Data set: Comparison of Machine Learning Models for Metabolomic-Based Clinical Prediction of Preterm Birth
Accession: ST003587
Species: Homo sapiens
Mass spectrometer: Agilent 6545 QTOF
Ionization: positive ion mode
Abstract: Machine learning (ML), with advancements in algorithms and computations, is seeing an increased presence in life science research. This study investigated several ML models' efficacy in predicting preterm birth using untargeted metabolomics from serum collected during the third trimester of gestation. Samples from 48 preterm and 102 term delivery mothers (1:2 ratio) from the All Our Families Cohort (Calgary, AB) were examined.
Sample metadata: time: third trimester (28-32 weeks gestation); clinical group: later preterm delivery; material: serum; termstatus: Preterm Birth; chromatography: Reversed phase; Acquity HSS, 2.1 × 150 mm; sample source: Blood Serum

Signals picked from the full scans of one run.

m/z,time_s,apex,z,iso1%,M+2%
305.084,135,5.7e2,-,-,-
237.120,135,2.8e2,-,-,-
178.010,135,2.8e2,-,-,-
214.918,136,3.2e2,-,-,-
129.959,136,3.8e2,-,-,-
167.013,137,3.6e2,-,-,-
188.000,139,3.3e2,-,-,-
73.945,139,3.0e2,-,-,-
155.068,140,3.6e2,-,-,-
198.989,140,3.3e2,-,-,-
142.961,140,3.0e2,-,-,-
114.966,140,2.7e2,-,-,-
183.063,140,3.5e2,-,-,-
152.069,140,3.3e2,-,-,-
275.110,141,6.2e2,-,-,-
149.021,141,3.9e2,-,-,-
186.957,141,8.3e2,-,-,-
171.063,141,1.2e3,-,-,-
164.032,142,8.4e2,-,-,-
139.095,142,9.5e2,-,-,-
229.104,142,6.3e2,-,-,-
124.015,142,5.9e2,-,-,-
156.966,143,3.4e2,-,-,-
226.105,144,2.9e2,-,-,-
215.089,145,4.7e2,-,-,-
243.083,145,1.1e3,-,-,-
211.108,145,7.5e2,-,-,-
111.092,145,5.8e2,-,-,-
224.089,145,5.7e2,-,-,-
136.076,145,4.7e2,-,-,-
943.988,146,4.3e2,-,-,-
225.123,146,4.1e2,-,-,-
209.092,146,1.1e3,-,-,-
227.187,146,1.0e3,-,-,-
130.086,146,1.1e3,-,-,-
111.968,146,3.7e2,-,-,-
163.034,147,1.0e3,-,-,-
168.063,147,9.5e2,-,-,-
234.133,147,8.7e2,-,-,-
201.074,147,8.6e2,-,-,-
215.053,147,2.8e2,-,-,-
152.068,147,8.3e2,-,-,-
177.949,149,3.0e2,-,-,-
169.047,150,1.4e3,-,-,-
172.097,150,4.0e2,-,-,-
142.939,150,3.2e2,-,-,-
188.068,150,1.3e3,-,-,-
328.138,150,5.1e2,-,-,-
131.049,150,1.7e3,-,-,-
323.157,150,1.3e3,-,-,-
210.050,150,1.1e3,-,-,-
91.055,150,8.6e2,-,-,-
306.150,150,7.5e2,-,-,-
77.039,150,7.0e2,-,-,-
93.070,150,4.9e2,-,-,-
283.165,150,4.3e2,-,-,-
250.038,150,4.2e2,-,-,-
102.046,150,3.4e2,-,-,-
149.060,151,1.4e3,-,-,-
167.068,151,3.9e2,-,-,-
105.069,151,3.6e2,-,-,-
111.968,151,3.0e2,-,-,-
142.961,152,3.6e2,-,-,-
229.068,152,8.5e2,-,-,-
160.958,153,5.0e2,-,-,-
112.991,153,3.4e2,-,-,-
161.019,153,5.6e2,-,-,-
275.109,153,4.1e2,-,-,-
221.090,153,3.2e2,-,-,-
222.127,154,1.4e3,-,-,-
273.094,154,4.2e2,-,-,-
87.081,154,6.6e2,-,-,-
189.043,155,1.7e3,-,-,-
113.050,155,4.3e2,-,-,-
142.939,155,3.4e2,-,-,-
167.013,155,3.2e2,-,-,-
130.007,155,2.8e2,-,-,-
92.536,156,1.1e3,-,-,-
118.047,156,7.0e2,-,-,-
91.006,156,3.8e2,-,-,-
224.089,156,7.1e2,-,-,-
217.104,156,4.4e2,-,-,-
221.130,156,4.2e2,-,-,-
203.118,157,3.3e2,-,-,-
90.029,157,7.3e2,-,-,-
228.969,158,3.1e2,-,-,-
203.053,158,1.1e3,-,-,-
173.080,158,8.0e2,-,-,-
184.028,158,5.6e2,-,-,-
134.118,158,3.5e2,-,-,-
111.968,159,3.1e2,-,-,-
114.092,159,7.9e2,-,-,-
164.921,159,4.4e2,-,-,-
158.118,159,4.2e2,-,-,-
96.961,159,7.2e2,-,-,-
204.123,159,3.7e2,-,-,-
285.178,160,1.6e3,-,-,-
190.143,161,4.8e2,-,-,-
125.071,161,8.0e2,-,-,-
326.244,161,3.5e2,-,-,-
142.961,161,2.9e2,-,-,-
106.042,161,4.6e2,-,-,-
211.058,161,3.6e2,-,-,-
216.054,161,3.4e2,-,-,-
215.089,162,4.1e2,-,-,-
129.959,162,3.6e2,-,-,-
112.991,163,3.6e2,-,-,-
152.069,163,4.1e2,-,-,-
107.966,163,3.7e2,-,-,-
239.175,163,3.6e2,-,-,-
170.081,163,5.5e2,-,-,-
186.074,164,6.3e2,-,-,-
187.094,164,5.8e2,-,-,-
193.047,164,3.3e2,-,-,-
217.104,165,5.3e2,-,-,-
139.075,165,3.6e2,-,-,-
120.531,166,4.8e2,-,-,-
205.045,166,8.3e2,-,-,-
334.173,166,8.1e2,-,-,-
191.972,166,4.4e2,-,-,-
125.060,166,3.2e2,-,-,-
112.991,167,3.9e2,-,-,-
82.022,167,2.7e2,-,-,-
70.013,167,6.6e2,-,-,-
282.094,167,3.3e2,-,-,-
321.141,168,1.5e3,-,-,-
307.162,168,6.8e2,-,-,-
164.069,168,6.7e2,-,-,-
139.963,168,3.2e2,-,-,-
211.094,168,3.1e2,-,-,-
320.157,168,7.1e2,-,-,-
263.080,168,3.1e2,-,-,-
185.043,168,3.0e2,-,-,-
299.160,168,7.0e2,-,-,-
240.084,168,4.4e2,-,-,-
202.144,169,9.1e2,-,-,-
205.095,169,4.9e2,-,-,-
167.013,169,3.7e2,-,-,-
111.968,169,3.6e2,-,-,-
185.078,170,1.1e3,-,-,-
182.079,170,4.1e2,-,-,-
214.918,170,4.0e2,-,-,-
147.053,171,1.2e3,-,-,-
207.088,171,5.2e2,-,-,-
224.090,171,6.5e2,-,-,-
215.089,171,6.4e2,-,-,-
194.118,171,4.0e2,-,-,-
61.509,171,3.0e2,-,-,-
229.069,172,7.5e2,-,-,-
217.087,172,3.9e2,-,-,-
171.063,172,1.3e3,-,-,-
197.079,172,4.2e2,-,-,-
208.094,172,3.3e2,-,-,-
244.154,173,8.2e2,-,-,-
167.068,173,1.4e3,-,-,-
152.107,173,3.0e2,-,-,-
289.125,174,4.0e2,-,-,-
319.136,174,4.3e2,-,-,-
128.951,174,1.3e3,-,-,-
302.147,174,8.0e2,-,-,-
123.092,175,1.1e3,-,-,-
111.968,175,3.0e2,-,-,-
191.972,175,3.0e2,-,-,-
102.092,175,1.7e3,-,-,-
194.079,175,5.3e2,-,-,-
112.990,175,3.2e2,-,-,-
243.083,176,1.6e3,-,-,-
199.094,176,1.0e3,-,-,-
209.079,176,8.9e2,-,-,-
279.075,176,5.5e2,-,-,-
219.054,176,9.9e2,-,-,-
117.039,176,5.2e2,-,-,-
182.079,176,3.8e2,-,-,-
195.123,177,1.3e3,-,-,-
126.091,177,2.9e2,-,-,-
164.069,177,1.3e3,-,-,-
107.542,177,3.8e2,-,-,-
137.018,177,3.8e2,-,-,-
108.081,178,4.8e2,-,-,-
259.115,178,4.1e2,-,-,-
125.107,178,1.2e3,-,-,-
181.048,178,5.9e2,-,-,-
395.177,178,4.1e2,-,-,-
116.070,178,1.4e3,-,-,-
433.251,178,4.5e2,-,-,-
273.094,179,9.4e2,-,-,-
143.060,179,6.3e2,-,-,-
180.064,179,4.9e2,-,-,-
242.100,179,4.3e2,-,-,-
197.079,179,4.3e2,-,-,-
155.068,179,4.1e2,-,-,-
231.084,179,8.6e2,-,-,-
183.063,179,8.4e2,-,-,-
437.311,179,6.3e2,-,-,-
176.069,179,3.8e2,-,-,-
245.099,180,1.3e3,-,-,-
289.126,181,5.9e2,-,-,-
185.042,181,1.3e3,-,-,-
226.105,181,1.1e3,-,-,-
305.120,181,6.9e2,-,-,-
